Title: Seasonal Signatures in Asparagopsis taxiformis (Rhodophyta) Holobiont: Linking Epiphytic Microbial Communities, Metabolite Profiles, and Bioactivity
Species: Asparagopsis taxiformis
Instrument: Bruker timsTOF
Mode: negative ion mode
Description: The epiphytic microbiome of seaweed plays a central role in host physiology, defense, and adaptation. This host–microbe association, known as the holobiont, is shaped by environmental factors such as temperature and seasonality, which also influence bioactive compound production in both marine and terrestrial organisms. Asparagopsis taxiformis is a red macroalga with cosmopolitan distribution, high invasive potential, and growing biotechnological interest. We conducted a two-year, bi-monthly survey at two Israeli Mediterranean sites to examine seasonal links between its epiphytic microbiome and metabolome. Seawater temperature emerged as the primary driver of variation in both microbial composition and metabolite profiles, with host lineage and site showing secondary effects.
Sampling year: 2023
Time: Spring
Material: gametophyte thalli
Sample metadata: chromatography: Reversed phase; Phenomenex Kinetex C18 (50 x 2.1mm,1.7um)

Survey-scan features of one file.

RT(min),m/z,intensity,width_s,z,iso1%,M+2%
6.62,655.1982,2.2e3,8,-,-,-
6.62,587.1914,2.1e3,6,-,-,-
6.62,565.2052,1.9e3,7,-,-,-
6.62,671.1660,1.5e3,8,-,-,-
6.64,425.1572,2.6e3,6,-,-,-
6.64,115.0399,2.3e3,6,-,-,-
6.64,653.2195,2.1e3,10,-,-,-
6.64,629.1782,1.6e3,7,-,-,-
6.67,114.9343,1.3e3,26,-,-,-
6.74,889.4078,2.4e3,6,-,-,-
6.74,339.0368,1.7e3,10,-,-,-
6.76,637.2237,2.4e3,7,-,-,-
6.76,295.2279,2.1e3,7,-,-,-
6.76,348.0942,2.0e3,6,-,-,-
6.76,236.1053,1.3e3,28,-,-,-
6.78,269.2122,2.6e3,23,-,-,-
6.78,505.2569,1.8e3,5,-,-,-
6.78,144.9646,1.6e3,47,-,-,-
6.81,573.2205,2.5e3,11,-,-,-
6.83,649.3438,2.9e3,8,-,-,-
6.83,687.1795,2.5e3,12,-,-,-
6.83,561.2524,2.2e3,6,-,-,-
6.83,619.2879,1.8e3,5,-,-,-
6.83,825.0835,1.4e3,5,-,-,-
6.85,639.1792,2.6e3,7,-,-,-
6.85,276.1407,2.0e3,13,-,-,-
6.85,823.0856,1.5e3,8,-,-,-
6.88,327.1823,1.8e3,11,-,-,-
6.88,244.9056,1.3e3,17,-,-,-
6.90,435.1424,2.2e3,6,-,-,-
6.90,204.9131,2.0e3,20,-,-,-
6.90,449.1588,1.6e3,5,-,-,-
6.90,871.0719,1.6e3,7,-,-,-
6.92,579.1752,2.6e3,7,-,-,-
6.92,433.2592,2.6e3,6,-,-,-
6.92,408.2671,1.2e3,8,-,-,-
6.94,342.2650,2.4e3,7,-,-,-
6.99,713.1041,2.6e3,6,-,-,-
6.99,777.3083,1.6e3,6,-,-,-
7.02,705.2117,3.2e3,23,-,-,-
